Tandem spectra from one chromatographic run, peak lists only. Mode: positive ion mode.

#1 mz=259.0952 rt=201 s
123.0434,1.000;259.0939,0.576;149.0605,0.205;124.0472,0.064;217.1015,0.054;131.0475,0.043;189.0796,0.034;241.2022,0.034;187.0937,0.032;237.1687,0.032

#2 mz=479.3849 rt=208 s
479.3832,1.000;462.3598,0.204;461.3756,0.070;337.2481,0.065;444.3690,0.063;444.3363,0.059;426.3390,0.054;443.3648,0.053;477.2371,0.052;463.3663,0.049

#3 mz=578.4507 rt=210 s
578.4544,1.000;448.3418,0.245;449.3452,0.075;430.3334,0.071;560.4395,0.058;576.3126,0.041;226.1090,0.030;482.3287,0.027;171.1496,0.026;188.1710,0.026

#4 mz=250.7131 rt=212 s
242.2070,1.000;233.1950,0.933;149.1368,0.324;205.1582,0.324;143.0839,0.311;161.0629,0.311;219.1568,0.311;191.0694,0.297;239.2112,0.297;185.1095,0.270

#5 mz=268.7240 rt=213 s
242.2094,1.000;233.1942,0.214;187.1524,0.153;251.2162,0.107;258.0869,0.104;147.1149,0.103;249.0819,0.087;183.1145,0.077;233.1226,0.064;171.1142,0.063

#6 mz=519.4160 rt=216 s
519.4146,1.000;448.3420,0.389;516.3789,0.215;517.3929,0.093;449.3433,0.087;481.2880,0.074;480.2745,0.073;516.3291,0.070;517.2400,0.065;502.2923,0.058

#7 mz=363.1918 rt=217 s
238.1057,1.000;319.1646,0.215;166.0861,0.201;239.1081,0.158;150.0527,0.146;273.1589,0.132;164.0740,0.130;291.1675,0.126;361.2032,0.070;149.0747,0.070

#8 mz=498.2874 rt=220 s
184.0720,1.000;480.2729,0.304;126.0240,0.299;496.3018,0.297;462.2628,0.192;498.2843,0.172;159.1184,0.137;478.3263,0.133;496.2617,0.130;478.2904,0.121

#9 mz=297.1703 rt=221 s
211.1232,1.000;297.1729,0.981;285.1549,0.583;126.0914,0.398;265.1344,0.261;124.0728,0.251;83.0827,0.232;125.0781,0.232;235.9815,0.228;180.0943,0.218

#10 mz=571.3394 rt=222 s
491.3851,1.000;492.3844,0.302;473.3701,0.195;571.3398,0.146;455.3632,0.119;474.3717,0.083;569.2943,0.082;437.3486,0.067;456.3695,0.061;569.2277,0.052

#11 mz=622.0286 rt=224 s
622.0288,1.000;620.3298,0.247;355.1601,0.195;206.1148,0.123;619.3245,0.117;540.0075,0.097;277.1875,0.094;620.2031,0.082;454.2639,0.078;173.1350,0.075

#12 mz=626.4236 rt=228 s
626.4238,1.000;544.4111,0.197;216.1340,0.151;623.0225,0.135;298.2155,0.119;624.3618,0.107;227.1750,0.094;545.4111,0.083;399.2582,0.076;623.3080,0.065

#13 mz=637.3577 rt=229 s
591.3188,1.000;466.2328,0.792;467.2373,0.724;637.3624,0.595;468.2465,0.309;592.3269,0.281;344.1660,0.182;343.1664,0.142;301.1578,0.121;438.1929,0.107

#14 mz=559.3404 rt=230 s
461.3725,1.000;425.3529,0.415;462.3772,0.355;479.3884,0.252;443.3587,0.239;559.3340,0.128;480.3956,0.110;426.3564,0.083;463.3878,0.081;408.3194,0.077

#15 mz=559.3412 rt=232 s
461.3766,1.000;267.1438,0.892;462.3700,0.389;461.3179,0.380;538.3124,0.330;479.3806,0.326;514.2541,0.321;434.2303,0.290;557.3423,0.290;185.1069,0.258

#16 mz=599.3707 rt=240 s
501.4052,1.000;519.4141,0.790;502.4062,0.351;597.4077,0.312;462.2656,0.289;480.2778,0.251;520.4197,0.250;337.2505,0.225;498.2914,0.201;412.3167,0.161

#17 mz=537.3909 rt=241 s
537.3911,1.000;483.3567,0.195;535.3085,0.195;519.3719,0.186;507.5087,0.167;147.1131,0.160;157.0991,0.147;534.3378,0.140;518.2621,0.138;534.2574,0.138

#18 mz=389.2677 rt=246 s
389.2619,1.000;371.2587,0.789;185.1310,0.469;355.2641,0.451;335.2376,0.441;351.2320,0.399;353.2430,0.399;387.2549,0.362;159.1135,0.333;248.1699,0.329

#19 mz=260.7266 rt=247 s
243.2186,1.000;147.1153,0.713;234.2073,0.403;186.1548,0.302;242.0440,0.295;217.0533,0.287;109.0995,0.271;119.0986,0.271;149.1339,0.271;189.1655,0.271

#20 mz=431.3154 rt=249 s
395.2935,1.000;431.3167,0.754;413.3048,0.732;253.1950,0.246;271.2053,0.246;121.0987,0.229;396.2961,0.211;149.1314,0.198;211.1445,0.193;255.2112,0.168

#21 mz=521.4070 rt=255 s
519.4155,1.000;521.4113,0.257;430.3262,0.079;519.3358,0.064;412.3200,0.062;448.3419,0.053;501.4017,0.039;502.4051,0.034;394.3136,0.031;485.3340,0.028

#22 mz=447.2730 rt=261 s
447.2751,1.000;429.2957,0.314;445.3058,0.264;271.2024,0.205;412.3243,0.203;445.2702,0.183;445.2186,0.167;431.3100,0.135;96.0871,0.133;137.0417,0.129

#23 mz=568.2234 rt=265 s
545.2071,1.000;527.1957,0.645;411.2195,0.549;447.2397,0.391;429.2325,0.318;528.2021,0.297;546.2111,0.201;468.3599,0.195;412.2220,0.195;393.2125,0.193

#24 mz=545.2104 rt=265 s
545.2066,1.000;527.1951,0.458;447.2426,0.355;429.2312,0.335;184.0723,0.261;451.3205,0.224;411.2194,0.221;373.2740,0.212;199.1470,0.198;411.2904,0.189

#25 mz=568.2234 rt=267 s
545.2057,1.000;527.1971,0.519;411.2213,0.429;429.2312,0.298;447.2424,0.233;546.2092,0.215;465.2575,0.183;393.2085,0.162;412.2213,0.139;528.1994,0.096

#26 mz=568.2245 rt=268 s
545.2072,1.000;527.1964,0.409;411.2191,0.348;429.2331,0.310;546.2136,0.243;447.2423,0.209;393.2074,0.179;412.2233,0.151;528.1992,0.108;465.2538,0.089

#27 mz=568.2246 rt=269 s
545.2089,1.000;527.1958,0.693;411.2183,0.452;429.2330,0.377;546.2056,0.246;487.3092,0.225;447.2404,0.208;393.2064,0.186;565.3922,0.162;469.2914,0.135

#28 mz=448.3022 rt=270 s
448.3055,1.000;413.3017,0.192;429.2927,0.116;95.0850,0.107;411.2991,0.095;119.0889,0.094;269.1989,0.094;396.2998,0.089;446.2568,0.087;253.1893,0.080

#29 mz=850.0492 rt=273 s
808.0005,1.000;850.0412,0.292;177.0552,0.211;809.0051,0.177;439.1871,0.113;325.1092,0.112;351.0808,0.109;147.0438,0.086;563.9632,0.086;323.0930,0.082

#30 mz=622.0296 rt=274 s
622.0289,1.000;620.3577,0.101;125.9879,0.098;521.2723,0.098;620.2509,0.090;619.3027,0.081;267.9361,0.079;393.9650,0.077;558.0142,0.075;247.9935,0.067

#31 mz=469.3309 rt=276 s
451.3166,1.000;467.0955,0.951;145.1004,0.923;159.1130,0.832;133.1000,0.713;289.2190,0.608;397.3173,0.580;453.2960,0.560;95.0844,0.545;467.3037,0.539

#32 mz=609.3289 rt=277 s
166.0856,1.000;609.3310,0.648;291.1681,0.567;293.1840,0.421;607.3160,0.297;168.1014,0.243;148.0730,0.174;167.0905,0.161;292.1751,0.111;150.0838,0.110

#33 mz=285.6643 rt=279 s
224.1233,1.000;272.1559,0.759;251.1391,0.705;242.1344,0.646;233.1301,0.619;260.1451,0.619;263.1528,0.361;215.1218,0.331;261.1470,0.247;206.1137,0.239

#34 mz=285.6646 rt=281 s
272.1560,1.000;224.1239,0.759;260.1451,0.603;251.1418,0.558;233.1305,0.467;242.1349,0.378;263.1481,0.322;215.1197,0.291;200.1159,0.181;274.1548,0.164

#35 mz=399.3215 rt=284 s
381.3089,1.000;399.3255,0.340;382.3126,0.336;363.3074,0.269;397.2546,0.224;397.2154,0.160;379.2821,0.118;379.2318,0.093;359.2685,0.089;397.3103,0.089

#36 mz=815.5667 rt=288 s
373.2747,1.000;353.2480,0.959;355.2612,0.671;389.2705,0.605;371.2572,0.447;335.2357,0.438;374.2789,0.274;354.2531,0.262;271.1674,0.223;815.5660,0.177

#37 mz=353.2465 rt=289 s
353.2485,1.000;183.1157,0.234;335.2409,0.214;271.1607,0.200;245.1539,0.181;145.1021,0.161;227.1414,0.147;199.1448,0.145;235.1413,0.141;317.2249,0.132

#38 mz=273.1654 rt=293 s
224.1228,1.000;235.1106,0.496;263.1521,0.362;215.1186,0.332;250.1497,0.207;251.1442,0.207;233.1268,0.194;262.1510,0.190;215.0687,0.155;254.1468,0.155

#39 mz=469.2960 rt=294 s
446.2796,1.000;447.2418,0.721;446.7802,0.490;437.2748,0.354;429.2318,0.283;431.2758,0.264;448.2464,0.255;457.7853,0.218;448.7807,0.208;355.2604,0.206

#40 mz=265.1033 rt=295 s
265.1026,1.000;224.1237,0.316;233.1326,0.206;254.1479,0.098;193.1064,0.089;225.1441,0.084;234.1396,0.072;204.1111,0.060;235.1202,0.058;239.1704,0.058

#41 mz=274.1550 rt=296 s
224.1252,1.000;272.1581,0.597;263.1466,0.529;233.1293,0.422;209.1154,0.350;133.0994,0.267;262.1523,0.228;259.1714,0.223;192.0915,0.214;81.0716,0.204

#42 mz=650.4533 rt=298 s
650.4525,1.000;186.0909,0.790;448.3469,0.187;168.0790,0.139;187.0910,0.136;412.3336,0.104;647.4117,0.091;647.3608,0.089;394.3019,0.079;517.4028,0.077

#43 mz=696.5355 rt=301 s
492.3938,1.000;492.8936,0.673;438.3624,0.525;493.3953,0.261;438.8594,0.252;394.3088,0.244;447.3653,0.221;465.3784,0.217;456.3718,0.172;447.8702,0.166

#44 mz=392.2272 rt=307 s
113.0592,1.000;392.2288,0.381;373.2741,0.167;355.2631,0.163;114.0635,0.087;356.2665,0.059;375.2035,0.054;135.1182,0.047;159.1173,0.042;374.2798,0.041

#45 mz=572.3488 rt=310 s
474.3839,1.000;438.3655,0.839;474.8830,0.829;438.8640,0.326;456.3705,0.293;465.3830,0.280;447.8698,0.211;447.3702,0.186;475.3844,0.183;465.8790,0.149

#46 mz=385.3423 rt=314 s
385.3445,1.000;367.3306,0.886;350.3021,0.535;368.3306,0.172;351.3047,0.092;321.2421,0.077;332.2889,0.076;383.2010,0.067;198.1452,0.053;188.0754,0.048

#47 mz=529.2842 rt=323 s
413.3045,1.000;414.3096,0.275;197.0819,0.167;395.2896,0.142;510.2591,0.075;527.2960,0.064;527.3346,0.064;396.2976,0.057;145.0991,0.052;119.0890,0.049

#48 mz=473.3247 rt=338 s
473.3284,1.000;455.3286,0.513;187.1490,0.501;471.3427,0.493;427.3174,0.487;437.3025,0.450;453.3390,0.418;471.3170,0.375;149.1325,0.350;145.1011,0.330

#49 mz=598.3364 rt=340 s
208.0599,1.000;162.0541,0.725;190.0490,0.266;598.3350,0.123;457.2622,0.120;163.0588,0.113;146.0578,0.093;596.2840,0.078;209.0591,0.059;192.0663,0.057

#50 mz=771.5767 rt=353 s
343.2625,1.000;361.2737,0.301;344.2661,0.223;357.2778,0.187;325.2522,0.147;771.5800,0.123;379.2826,0.118;362.2755,0.091;283.2396,0.057;307.2405,0.054

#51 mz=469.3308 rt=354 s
469.3324,1.000;451.3190,0.307;187.1476,0.250;191.1779,0.238;275.1618,0.228;173.1326,0.165;149.1322,0.161;203.1767,0.158;95.0854,0.128;123.1170,0.123

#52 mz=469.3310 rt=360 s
455.3120,1.000;187.1464,0.953;453.3337,0.943;161.1323,0.848;189.1644,0.602;205.1584,0.597;109.0984,0.581;131.0851,0.581;233.1901,0.544;159.1184,0.529

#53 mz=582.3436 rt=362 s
192.0639,1.000;146.0585,0.372;174.0545,0.251;582.3410,0.095;355.2650,0.093;147.0614,0.065;580.3235,0.059;548.2692,0.052;193.0644,0.051;173.1338,0.045

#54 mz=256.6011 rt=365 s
135.0809,1.000;245.0867,0.347;107.0824,0.220;254.1074,0.216;251.0398,0.169;178.0629,0.157;133.0669,0.140;207.0976,0.140;91.0520,0.136;239.1557,0.136

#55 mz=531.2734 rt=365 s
119.0849,1.000;531.2733,0.281;263.1265,0.133;133.0641,0.125;120.0886,0.094;397.1992,0.058;135.0794,0.037;118.0865,0.031;411.1779,0.030;111.0424,0.025

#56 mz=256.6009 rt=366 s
135.0798,1.000;245.0956,0.307;236.0838,0.251;135.9780,0.203;178.0554,0.190;225.0170,0.186;244.0715,0.186;226.1659,0.165;141.0383,0.156;241.1239,0.151

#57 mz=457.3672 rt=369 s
457.3696,1.000;439.3574,0.941;119.0851,0.876;205.1573,0.653;421.3446,0.562;233.1901,0.539;149.1324,0.483;203.1800,0.454;207.1730,0.415;175.1481,0.401

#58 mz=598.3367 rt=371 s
208.0592,1.000;162.0538,0.547;355.2602,0.225;190.0493,0.218;146.0577,0.062;598.3374,0.051;356.2664,0.046;575.3191,0.046;562.3178,0.045;595.3595,0.044

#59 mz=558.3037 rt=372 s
285.2419,1.000;558.3040,0.833;504.2732,0.705;158.0818,0.413;176.0899,0.251;140.0690,0.250;122.0592,0.188;505.2741,0.157;286.2434,0.112;486.2649,0.095

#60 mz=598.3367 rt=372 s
208.0599,1.000;162.0545,0.506;355.2635,0.314;190.0492,0.278;146.0598,0.131;209.0606,0.092;356.2646,0.081;299.2634,0.057;580.3098,0.051;210.0653,0.048

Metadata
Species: Mus musculus
MS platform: Bruker impact HD (Q-TOF)
Preparation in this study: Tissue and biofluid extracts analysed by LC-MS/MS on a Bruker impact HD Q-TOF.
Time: embryonic day 17.5
Treatment: saline (vehicle control)
Material: feces
Data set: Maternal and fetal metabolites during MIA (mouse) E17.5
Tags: Microbiome, pregnancy, fetomaternal
Accession: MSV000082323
